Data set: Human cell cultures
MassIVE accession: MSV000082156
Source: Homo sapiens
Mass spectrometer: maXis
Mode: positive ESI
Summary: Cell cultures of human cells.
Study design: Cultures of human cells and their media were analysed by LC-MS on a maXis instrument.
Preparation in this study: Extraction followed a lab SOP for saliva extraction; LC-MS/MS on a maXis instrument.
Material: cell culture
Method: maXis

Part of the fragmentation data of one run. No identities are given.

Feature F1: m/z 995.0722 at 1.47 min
202.056:102
392.942:92
516.765:82
547.949:105
586.950:80
670.102:85
677.984:103
685.802:80
789.978:399
922.001:999
922.302:80
923.014:323
924.035:192
955.963:88

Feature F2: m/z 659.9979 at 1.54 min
106.052:829
191.086:999
221.057:579
320.103:508
358.962:624
408.112:490
430.948:615
458.052:482
470.904:588
493.085:669
625.887:776
637.927:508
639.263:472
658.255:446

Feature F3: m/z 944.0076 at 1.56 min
249.162:714
305.149:948
386.475:489
495.854:530
498.502:999
649.939:520
662.067:530
684.874:224
742.820:357
756.991:714
849.247:296
887.937:357

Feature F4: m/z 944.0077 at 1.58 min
295.062:943
346.894:500
468.008:777
478.745:189
558.026:833
622.027:655
643.999:211
701.819:810
776.907:910
790.609:999
843.832:555
878.892:344

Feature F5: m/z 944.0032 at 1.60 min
345.029:86
486.077:89
519.925:79
565.630:60
576.858:89
604.901:84
640.695:103
677.972:79
849.478:71
936.916:43
943.994:999

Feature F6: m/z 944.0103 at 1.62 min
390.932:141
423.708:434
490.725:320
490.924:189
540.870:509
614.034:368
636.812:198
643.985:594
672.776:113
726.861:415
745.158:198
756.340:999
805.050:858
906.211:189

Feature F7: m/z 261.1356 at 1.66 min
123.118:121
243.145:96
261.132:999

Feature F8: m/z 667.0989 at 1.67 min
168.001:67
219.956:70
229.970:102
270.915:71
281.986:64
331.943:64
414.952:71
477.979:80
527.060:76
534.891:59
540.005:98
622.026:999
623.027:216
629.240:52

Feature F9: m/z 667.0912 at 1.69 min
243.937:74
287.942:57
329.958:100
331.972:47
413.985:47
450.912:49
482.875:87
502.889:51
551.188:57
622.029:999
623.029:128
623.163:53
623.289:84
624.037:76

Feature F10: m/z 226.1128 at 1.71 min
163.100:410
180.099:999
185.054:370
206.961:353
209.162:381

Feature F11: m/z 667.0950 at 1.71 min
173.102:125
228.909:149
267.938:83
333.947:77
349.962:86
355.280:82
456.000:73
477.998:149
504.951:72
540.009:161
542.013:88
567.035:80
622.034:999
623.060:149

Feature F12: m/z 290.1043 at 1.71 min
148.043:356
175.142:376
211.956:328
244.103:999
252.908:472
266.913:370

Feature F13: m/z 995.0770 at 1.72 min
434.947:235
502.688:142
523.379:245
535.863:190
563.968:137
572.996:152
579.310:252
675.983:145
677.973:255
821.995:152
922.005:999
923.002:362
923.093:172
924.018:192

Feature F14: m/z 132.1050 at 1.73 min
85.029:78
86.097:160
87.097:80
132.103:999

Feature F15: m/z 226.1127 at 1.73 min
180.106:149
180.936:107
185.236:37
207.138:209
210.082:107
226.110:999

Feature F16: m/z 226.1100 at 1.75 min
121.098:445
141.028:283
145.927:337
157.089:313
158.114:108
180.097:999
181.112:765

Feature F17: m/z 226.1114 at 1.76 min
109.032:83
109.103:129
143.107:77
149.098:61
166.112:97
180.103:294
184.923:54
189.125:173
202.083:131
203.931:93
226.109:999

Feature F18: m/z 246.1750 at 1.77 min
143.035:999
175.032:587
175.146:227
188.117:731
188.237:227
193.131:752
223.042:495
227.042:875

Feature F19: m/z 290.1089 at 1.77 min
137.045:569
213.078:410
227.073:366
244.093:999
245.102:445
253.185:371

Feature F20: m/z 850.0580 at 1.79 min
202.072:90
227.926:137
337.944:113
391.082:93
475.029:175
549.889:90
567.521:94
590.938:163
682.686:114
697.367:111
807.259:104
808.004:999
809.006:219
810.019:126

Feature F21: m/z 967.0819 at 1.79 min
284.863:115
313.139:107
391.876:107
509.812:123
564.266:82
575.531:115
578.986:147
667.818:92
697.445:154
741.073:107
780.927:85
906.099:160
922.006:999
923.022:144

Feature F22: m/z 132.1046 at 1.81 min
86.097:539
87.104:195
113.961:71
132.103:999

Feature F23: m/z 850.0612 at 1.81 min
170.024:205
231.064:132
245.938:130
247.939:146
333.938:175
339.954:167
551.988:122
676.990:128
689.992:148
719.977:110
808.001:999
809.023:274
809.977:126
850.055:416

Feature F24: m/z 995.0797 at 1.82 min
317.032:135
341.944:100
359.962:102
508.736:117
594.660:88
682.765:156
731.525:109
736.898:108
789.990:109
791.859:117
812.813:94
865.781:93
922.011:999
922.997:82

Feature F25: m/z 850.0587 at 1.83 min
206.099:105
236.977:125
313.933:101
381.114:148
439.994:98
480.486:98
489.549:125
549.978:129
583.990:107
628.978:123
655.990:105
808.005:999
809.032:255
810.044:118

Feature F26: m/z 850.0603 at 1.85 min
175.985:172
195.991:128
198.068:141
227.935:179
234.967:120
297.939:111
299.923:141
368.000:121
675.974:270
695.958:113
695.985:120
807.994:999
808.989:165
850.054:303

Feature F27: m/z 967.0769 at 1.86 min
236.956:160
319.936:172
321.052:192
446.530:254
532.807:223
554.870:163
600.298:177
618.845:185
623.046:163
677.962:314
735.321:163
921.999:999
923.036:288
926.326:273

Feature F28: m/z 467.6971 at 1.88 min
114.044:247
160.042:999
176.067:258
204.096:348
220.044:240
246.117:240
263.145:275
268.902:369
335.098:334
351.159:258
379.178:268
425.198:661
449.443:348
459.186:324

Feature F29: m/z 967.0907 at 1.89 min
227.925:251
263.151:230
268.054:178
351.112:190
368.953:199
439.078:264
476.147:294
584.725:208
594.719:196
693.212:236
790.920:215
888.866:178
922.016:999
923.029:337

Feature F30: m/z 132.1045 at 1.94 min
86.095:559
87.094:184
103.098:159
113.964:306
132.103:999

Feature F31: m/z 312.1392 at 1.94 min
113.129:195
140.071:303
156.007:184
160.043:999
176.090:560
179.110:208
185.100:149
204.099:264
221.052:154
246.114:294
263.146:528
264.148:331
285.797:212
292.145:203

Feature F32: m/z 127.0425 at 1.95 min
102.978:204
108.986:168
127.041:999

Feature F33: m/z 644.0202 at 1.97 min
191.015:941
222.163:639
231.067:802
358.951:662
382.427:988
428.238:999
429.100:674
449.952:581
453.188:546
460.100:581
460.871:604
464.941:709
562.038:894
582.275:686

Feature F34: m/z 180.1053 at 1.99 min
85.028:77
85.073:10
91.057:115
92.059:62
111.970:46
123.055:43
162.091:67
163.091:69
164.055:42
180.103:999

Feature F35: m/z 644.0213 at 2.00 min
173.037:715
276.076:783
354.828:629
386.039:465
455.924:577
455.959:560
458.899:999
460.004:456
522.282:594
528.009:534
543.140:551
550.176:456
552.282:465
567.356:448

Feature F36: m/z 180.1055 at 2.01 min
91.057:112
135.116:34
157.977:47
158.130:7
161.014:33
163.074:30
180.103:999

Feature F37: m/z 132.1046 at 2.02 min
86.098:662
102.064:41
113.965:102
120.022:153
132.105:999

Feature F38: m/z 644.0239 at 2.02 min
83.026:174
187.094:130
332.847:136
374.913:149
380.948:279
385.973:145
397.117:147
491.059:153
529.042:178
539.077:142
565.194:140
601.858:101
642.236:157
644.020:999

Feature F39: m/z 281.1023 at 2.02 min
100.020:890
112.971:532
114.053:204
136.080:540
146.025:678
235.094:584
237.064:394
247.134:707
247.175:635
250.962:343
261.982:467
279.118:401
279.174:999

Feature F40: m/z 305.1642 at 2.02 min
136.119:470
159.117:659
176.076:999
180.102:510
236.047:729
263.145:919
280.086:810
303.167:280

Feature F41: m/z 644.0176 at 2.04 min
169.062:296
171.119:469
232.076:612
267.894:234
319.147:907
335.086:795
337.052:561
422.866:693
477.999:550
486.678:703
513.111:999
554.646:632
554.909:377
605.218:917

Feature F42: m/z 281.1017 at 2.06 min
91.057:297
100.024:999
101.964:440
133.089:987
136.078:446
146.026:975
189.955:422
194.068:375
227.096:369
227.736:113
227.965:351
235.084:458

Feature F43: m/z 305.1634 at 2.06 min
110.075:112
123.045:92
128.116:113
158.885:31
160.039:98
220.132:98
246.116:120
263.152:127
285.937:84
288.764:66
300.888:55
305.160:999

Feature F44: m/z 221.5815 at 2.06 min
108.043:82
120.046:149
131.056:96
148.052:999
157.045:39
165.165:95
176.060:197
177.065:240
198.135:134

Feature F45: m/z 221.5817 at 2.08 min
102.056:217
120.046:242
121.011:73
126.042:171
130.051:171
148.052:999
153.090:64
162.132:89
170.069:99
176.060:286
177.064:103
178.074:112
189.060:97
203.066:95

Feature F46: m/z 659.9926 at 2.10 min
165.057:300
249.078:242
295.085:340
296.102:470
339.987:255
375.934:345
408.212:331
450.941:255
463.234:314
464.134:999
465.117:350
498.102:264
509.427:314
612.754:318

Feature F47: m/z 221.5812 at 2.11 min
102.056:117
115.006:90
120.046:195
129.000:63
130.051:439
134.036:85
148.054:999
153.037:79
176.056:359
177.065:49
210.219:47

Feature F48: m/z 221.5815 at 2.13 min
102.058:74
119.037:43
120.049:263
130.050:216
131.070:53
134.051:76
148.053:999
157.921:40
176.057:370
182.062:43
196.064:37

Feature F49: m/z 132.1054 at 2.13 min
86.097:706
87.103:102
110.019:134
113.966:78
132.104:999

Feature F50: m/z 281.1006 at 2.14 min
100.022:153
125.088:165
136.083:155
146.024:272
148.131:147
181.060:135
204.021:129
264.015:167
265.248:147
274.253:143
281.099:999

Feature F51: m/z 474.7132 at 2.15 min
114.042:123
160.043:999
161.048:130
176.068:102
217.095:100
221.126:138
263.147:412
335.105:313
351.163:143
352.150:137
353.397:97
421.210:100
439.206:112
474.711:170

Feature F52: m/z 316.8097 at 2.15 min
98.064:497
110.064:461
114.041:338
140.076:712
160.047:621
161.058:516
176.094:999
179.108:347
217.064:474
220.043:506
221.125:821
246.119:821
263.146:621
307.664:415

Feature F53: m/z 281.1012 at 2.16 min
100.023:254
112.123:127
126.095:164
146.029:433
178.085:160
219.896:112
224.999:90
237.940:77
238.076:144
261.049:90
279.134:140
281.098:999

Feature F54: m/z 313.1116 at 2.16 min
116.036:201
128.073:203
146.069:185
160.044:999
160.968:217
162.048:228
176.057:310
176.096:572
177.101:210
220.045:389
246.118:237
249.038:226
263.147:556
296.110:445

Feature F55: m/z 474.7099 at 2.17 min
83.049:145
160.046:529
160.066:168
176.074:352
176.092:241
248.135:147
255.120:147
263.144:999
335.110:173
351.156:214
352.161:202
416.423:142
439.233:183
458.704:289

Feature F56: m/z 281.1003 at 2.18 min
117.046:624
136.075:554
146.026:999
148.030:546
165.063:585
207.091:710
214.152:710
247.133:757

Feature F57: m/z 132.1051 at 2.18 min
86.098:291
86.199:37
99.248:47
99.507:172
99.577:44
113.962:128
132.105:999

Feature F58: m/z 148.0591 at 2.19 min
87.946:538
88.970:392
129.038:999

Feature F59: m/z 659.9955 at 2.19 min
263.156:302
295.096:999
313.112:252
317.082:348
391.201:319
422.926:323
442.143:294
443.151:823
464.124:453
464.964:252
465.140:290
555.069:252
586.284:294
615.931:290

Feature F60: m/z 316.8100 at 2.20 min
85.029:73
98.064:90
99.048:90
110.060:103
114.039:176
140.072:208
160.044:999
176.093:386
204.102:165
217.066:138
220.042:131
246.118:183
263.147:962
292.142:139

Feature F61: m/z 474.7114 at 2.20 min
158.080:158
160.043:999
161.044:175
176.067:181
176.091:167
217.066:139
263.148:626
335.106:211
351.157:231
352.163:182
395.181:136
439.214:136
459.221:150
474.706:263

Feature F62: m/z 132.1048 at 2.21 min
86.096:587
114.970:26
132.103:999

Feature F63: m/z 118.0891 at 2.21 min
118.087:999
118.112:40

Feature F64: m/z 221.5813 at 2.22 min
84.046:39
102.057:95
120.045:88
130.050:428
131.053:34
148.054:999
149.059:31
176.057:142
177.067:35

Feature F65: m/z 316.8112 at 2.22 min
85.033:350
99.069:261
107.071:292
113.131:251
143.042:350
160.050:525
184.998:285
214.140:306
221.120:295
229.092:388
246.118:999
263.145:477
281.163:278
295.100:254

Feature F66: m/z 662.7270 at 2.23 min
173.089:57
176.060:88
198.041:68
203.120:63
295.094:999
296.089:85
313.107:111
314.109:82
336.944:59
442.152:320
464.139:71
465.141:64
622.014:104
659.984:56

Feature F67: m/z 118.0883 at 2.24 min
99.007:187
118.088:999

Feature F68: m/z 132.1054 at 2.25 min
86.101:999
113.963:272
115.039:264
116.061:289

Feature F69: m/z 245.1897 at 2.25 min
86.098:879
109.064:150
164.072:75
198.128:171
209.155:175
245.190:999

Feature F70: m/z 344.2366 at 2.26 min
104.068:132
121.088:124
133.084:409
214.807:160
221.128:144
228.039:128
234.079:47
263.155:142
299.146:152
327.199:999
327.779:97
328.197:559

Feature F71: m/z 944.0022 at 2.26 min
491.885:202
530.255:123
588.891:128
622.038:308
629.215:155
659.804:148
668.302:130
696.856:185
789.962:202
847.732:199
851.392:197
921.994:244
923.133:121
944.003:999

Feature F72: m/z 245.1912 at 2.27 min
86.099:999
154.088:281
184.114:274
193.119:264
202.086:59
225.225:199
227.199:163
227.948:163
228.086:166

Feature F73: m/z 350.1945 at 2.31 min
160.044:230
198.991:503
246.126:402
263.147:941
301.156:460
304.930:575
309.121:323
309.986:489
313.102:244
348.299:460
350.190:999

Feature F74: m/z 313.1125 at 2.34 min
85.104:185
165.056:248
176.059:999
208.072:136
224.089:126
266.096:117
269.113:394
270.127:185
271.026:83
293.033:158
295.102:479
295.311:41
296.092:44
311.198:151

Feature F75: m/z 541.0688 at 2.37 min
117.030:64
156.014:241
158.011:100
160.041:44
227.067:57
262.933:41
271.032:999
271.118:44
272.025:155
273.029:87
286.046:41
297.325:63
320.144:54
323.103:72

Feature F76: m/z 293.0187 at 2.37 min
111.117:257
140.996:242
145.053:77
148.062:222
184.070:234
202.102:340
213.980:145
248.881:124
276.992:192
291.195:198
293.021:999

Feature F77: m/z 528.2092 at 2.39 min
110.061:430
140.071:999
141.071:199
160.046:369
176.093:159
179.082:190
194.104:195
195.110:277
217.062:436
264.083:199
346.856:162
351.157:643
352.151:320
369.168:502

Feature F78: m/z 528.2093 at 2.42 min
110.062:167
140.073:845
158.083:331
160.047:328
176.088:282
194.099:715
220.048:371
271.031:241
333.141:176
335.103:263
351.148:999
352.159:260
369.162:446
528.203:392

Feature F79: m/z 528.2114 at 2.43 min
110.061:99
140.073:999
141.074:103
159.109:87
160.045:426
190.090:94
194.102:727
195.107:100
336.112:125
351.156:969
352.164:212
369.166:259
510.187:114
511.205:173

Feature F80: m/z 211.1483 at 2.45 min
86.098:999
110.067:460
112.999:100
133.105:546
135.081:313
148.076:513
193.128:420

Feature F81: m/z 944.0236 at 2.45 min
245.094:711
362.886:615
375.088:552
377.130:560
419.058:671
591.055:560
725.878:591
730.086:680
758.886:576
795.901:999
841.970:855
848.352:520
854.438:544
864.943:615

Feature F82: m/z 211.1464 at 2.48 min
149.060:208
153.049:263
163.976:205
176.033:235
179.037:163
211.148:999

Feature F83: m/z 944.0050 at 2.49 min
216.092:149
268.073:118
319.226:118
377.142:116
442.759:123
480.465:138
483.581:116
551.191:136
569.996:123
594.873:134
651.138:134
817.799:166
903.858:179
943.997:999

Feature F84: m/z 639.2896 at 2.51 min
129.071:104
136.074:136
176.994:98
180.015:88
217.079:94
227.062:88
251.106:98
362.907:85
408.145:105
504.267:82
612.626:999
612.956:580
613.290:338
634.056:94

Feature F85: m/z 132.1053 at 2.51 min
86.097:623
87.998:19
113.967:108
132.102:999

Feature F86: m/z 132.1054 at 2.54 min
86.098:702
113.060:161
114.966:159
132.103:999

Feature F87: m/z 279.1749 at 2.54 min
95.051:96
120.082:999
121.084:281
159.058:98
166.085:220
202.109:99
205.084:128
212.163:118
217.125:103
233.162:92
253.899:96
261.025:95
277.204:103
279.173:997

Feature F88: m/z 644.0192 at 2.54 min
111.124:878
198.122:856
227.120:999
265.958:835
267.080:758
310.142:692
331.168:626
347.971:801
354.893:791
561.469:604
601.999:769
620.276:746
640.985:823
641.761:988

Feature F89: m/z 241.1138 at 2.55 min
84.082:197
91.055:65
114.038:78
130.088:152
147.114:272
160.044:999
161.050:31
162.041:30
176.071:39
204.135:112
217.066:71
218.108:72
220.043:53
241.113:34

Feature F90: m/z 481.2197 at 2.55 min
129.101:169
130.084:521
147.115:534
160.039:324
160.058:178
177.074:137
204.134:300
217.061:269
219.061:154
309.135:173
322.172:999
323.181:543
324.179:155
335.110:189

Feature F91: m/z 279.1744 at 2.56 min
86.103:999
120.079:755
121.085:717
123.116:392
166.088:688
170.097:134
197.065:349
202.110:545
216.126:468
228.894:378
233.939:167
234.163:220
249.963:268
259.187:244
